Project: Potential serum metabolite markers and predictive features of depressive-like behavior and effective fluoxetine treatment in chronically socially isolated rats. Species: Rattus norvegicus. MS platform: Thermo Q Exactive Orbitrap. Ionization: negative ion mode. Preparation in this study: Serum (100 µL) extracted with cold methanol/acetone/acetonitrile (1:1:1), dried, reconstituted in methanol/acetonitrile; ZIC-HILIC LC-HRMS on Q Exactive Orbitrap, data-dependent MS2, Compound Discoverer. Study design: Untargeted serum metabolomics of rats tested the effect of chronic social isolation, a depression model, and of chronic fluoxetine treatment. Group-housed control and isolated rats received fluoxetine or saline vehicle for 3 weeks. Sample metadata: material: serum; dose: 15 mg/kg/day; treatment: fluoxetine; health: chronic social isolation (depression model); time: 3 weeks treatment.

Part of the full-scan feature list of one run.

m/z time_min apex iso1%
135.0310 26.83 2.2e4 -
139.8740 26.83 1.7e4 -
75.0090 26.89 2.6e5 -
86.0002 26.89 2.4e5 -
83.0255 26.89 9.9e4 -
185.8664 26.89 7.4e4 -
89.0462 26.89 3.1e4 -
148.9810 26.89 1.7e4 -
160.8501 26.89 1.4e4 -
191.1085 26.89 7.4e3 -
215.8807 26.89 6.9e3 -
166.8340 26.94 7.5e4 -
282.9575 26.94 7.0e3 -
126.9389 26.94 6.1e3 -
204.7919 26.94 6.1e3 -
159.8796 27.00 2.7e5 3
116.9084 27.00 1.5e5 -
158.8477 27.00 1.4e5 -
163.8738 27.00 2.9e4 -
157.8842 27.00 2.0e4 -
162.8473 27.00 1.7e4 -
187.8728 27.00 6.7e3 -
206.7897 27.00 6.5e3 -
141.8691 27.05 3.4e5 -
146.9841 27.05 5.1e4 -
160.8359 27.05 1.5e4 -
162.8334 27.05 1.4e4 -
162.8493 27.05 8.1e3 -
187.8715 27.05 7.4e3 -
288.7663 27.05 7.3e3 -
216.8771 27.11 5.7e4 -
61.9883 27.16 4.9e5 -
103.0411 27.16 2.8e5 -
191.8558 27.16 1.2e5 -
66.0097 27.16 8.3e4 -
89.0473 27.16 4.9e4 -
167.9043 27.16 7.7e3 -
339.1995 27.16 7.5e3 -
123.0213 27.16 7.1e3 -
91.0294 27.22 1.7e5 -
188.8954 27.22 8.3e3 -
75.0090 27.27 2.2e5 -
162.8343 27.27 1.1e4 -
142.8696 27.27 1.0e4 -
103.0411 27.33 2.4e5 -
187.8726 27.33 7.4e3 -
191.8628 27.33 6.6e3 -
89.0028 27.39 4.7e4 -
137.0256 27.39 3.6e4 -
160.8361 27.39 1.3e4 -
212.8851 27.39 1.2e4 -
317.8300 27.39 9.6e3 -
61.9883 27.44 5.2e5 -
140.9873 27.44 2.9e4 -
190.8593 27.44 1.9e4 -
253.1445 27.44 6.1e3 -
145.8633 27.50 3.3e4 -
89.0020 27.55 3.6e4 -
86.0002 27.61 2.4e5 -
214.8806 27.61 1.9e5 -
168.8879 27.61 2.2e4 -
139.9042 27.61 8.1e3 -
170.8849 27.61 7.8e3 -
190.9503 27.61 7.0e3 -
142.8769 27.61 6.8e3 -
201.8223 27.61 6.7e3 -
205.8402 27.66 1.6e4 -
141.8691 27.72 3.6e5 -
143.8662 27.72 2.2e5 3
122.8955 27.72 7.5e4 -
124.8924 27.72 3.0e4 -
186.8984 27.72 2.3e4 -
315.8330 27.72 1.1e4 -
160.8375 27.72 1.0e4 -
362.8751 27.72 6.1e3 -
139.8740 27.77 2.5e4 -
170.9452 27.77 6.7e3 -
169.0879 27.77 6.6e3 -
253.8269 27.89 2.3e4 -
209.8342 27.89 9.5e3 -
199.8242 27.89 5.9e3 -
61.9882 27.94 5.2e5 -
255.8223 27.94 4.1e5 -
75.0089 27.94 2.0e5 -
66.0097 27.94 8.5e4 -
219.8458 27.94 6.0e4 -
89.0476 27.94 4.7e4 -
127.8715 27.94 2.7e4 -
258.8188 27.94 2.6e4 -
261.8129 27.94 1.8e4 -
241.8991 27.94 1.4e4 -
186.8649 27.94 1.0e4 -
188.9135 27.94 7.2e3 -
256.8220 28.00 2.7e4 -
207.8373 28.00 1.9e4 -
171.9479 28.00 1.3e4 -
77.0157 28.00 9.0e3 -
103.0411 28.05 1.8e5 -
224.9091 28.05 6.0e3 -
257.8193 28.11 4.1e5 -
86.0001 28.11 2.6e5 -
66.0097 28.11 9.4e4 -
150.9926 28.11 1.1e4 -
260.8158 28.11 1.0e4 -
224.8274 28.16 2.1e4 -
322.8386 28.16 6.1e3 -
325.7324 28.33 8.4e3 -
259.8160 28.39 1.4e5 -
73.9707 28.39 4.6e4 -
125.8744 28.39 4.4e4 -
221.8428 28.39 4.0e4 -
222.8302 28.39 2.0e4 -
323.7355 28.39 1.2e4 -
90.0105 28.39 8.5e3 -
321.7384 28.39 8.0e3 -
197.8179 28.39 6.6e3 -
223.8398 28.45 9.2e3 -
198.8090 28.50 2.1e4 -
89.0344 28.50 1.8e4 -
75.0090 28.56 1.7e5 -
243.8993 28.56 3.6e4 -
215.8866 28.56 1.1e4 -
320.8414 28.56 5.9e3 -
126.9374 28.61 2.1e5 -
75.0090 28.73 1.6e5 -
103.0411 28.73 1.4e5 -
138.0320 28.73 3.4e4 -
199.8057 28.78 4.8e5 2
129.0570 28.78 1.0e5 -
178.8813 28.78 6.7e4 -
180.8797 28.78 3.4e4 -
165.9068 28.78 1.9e4 -
216.8810 28.78 1.4e4 -
203.7996 28.78 8.9e3 -
347.8605 28.78 6.2e3 -
193.8161 28.84 5.4e4 -
186.9152 28.84 1.7e4 -
213.8898 28.84 1.6e4 -
245.8946 28.84 1.2e4 -
159.8461 28.84 1.1e4 -
197.7991 28.84 6.7e3 -
218.8177 28.84 6.3e3 -
228.8484 28.84 6.1e3 -
218.8767 28.89 9.8e3 -
193.8548 28.89 6.3e3 -
89.0027 28.95 3.4e4 -
262.8830 28.95 6.8e3 -
89.0479 29.01 3.0e4 -
164.8400 29.06 1.1e4 -
90.0283 29.12 3.9e5 -
89.0341 29.18 1.7e4 -
89.0224 29.29 1.0e5 -
103.0411 29.35 1.0e5 -
66.0097 29.35 9.0e4 -
230.9971 29.35 2.0e4 -
240.9789 29.35 7.9e3 -
86.0002 29.41 2.5e5 1
92.0351 29.64 3.2e5 -
134.8959 29.64 5.1e4 -
162.8430 29.64 1.3e4 -
86.0001 29.69 2.2e5 -
92.9287 29.69 1.3e5 -
116.9299 29.69 1.3e5 -
89.0348 29.75 1.4e4 -
89.0021 29.81 1.8e4 -
90.0284 29.87 3.5e5 -
129.0570 29.87 8.7e4 -
121.9453 29.87 7.7e4 -
89.0358 29.87 8.5e3 -
92.9287 29.93 1.4e5 -
89.0470 29.98 1.8e4 -
87.0094 30.04 3.6e5 -
66.0097 30.04 9.4e4 -
134.8959 30.04 9.0e4 -
115.9220 30.04 6.8e4 -
138.0320 30.04 3.5e4 -
125.9301 30.04 2.7e4 -
92.9287 30.22 1.6e5 -
94.9258 30.22 1.1e5 -
89.0337 30.22 1.5e4 -
87.0094 30.40 3.1e5 -
152.8847 30.40 1.3e4 -
92.0351 30.51 2.7e5 -
83.0255 30.51 1.0e5 -
66.0097 30.51 7.8e4 -
89.0018 30.51 1.2e4 -
91.0043 30.57 4.0e5 -
86.0001 30.57 2.7e5 -
120.9025 30.57 5.3e4 -
87.0094 30.63 3.4e5 -
92.9287 30.63 1.7e5 -
75.0090 30.63 1.0e5 -
134.8959 30.63 9.9e4 -
121.9454 30.63 8.9e4 -
116.9299 30.69 1.2e5 -
94.9258 30.69 1.1e5 -
66.0097 30.69 9.0e4 -
89.0227 30.69 7.9e4 -
138.0320 30.69 3.5e4 -
125.9301 30.69 3.3e4 -
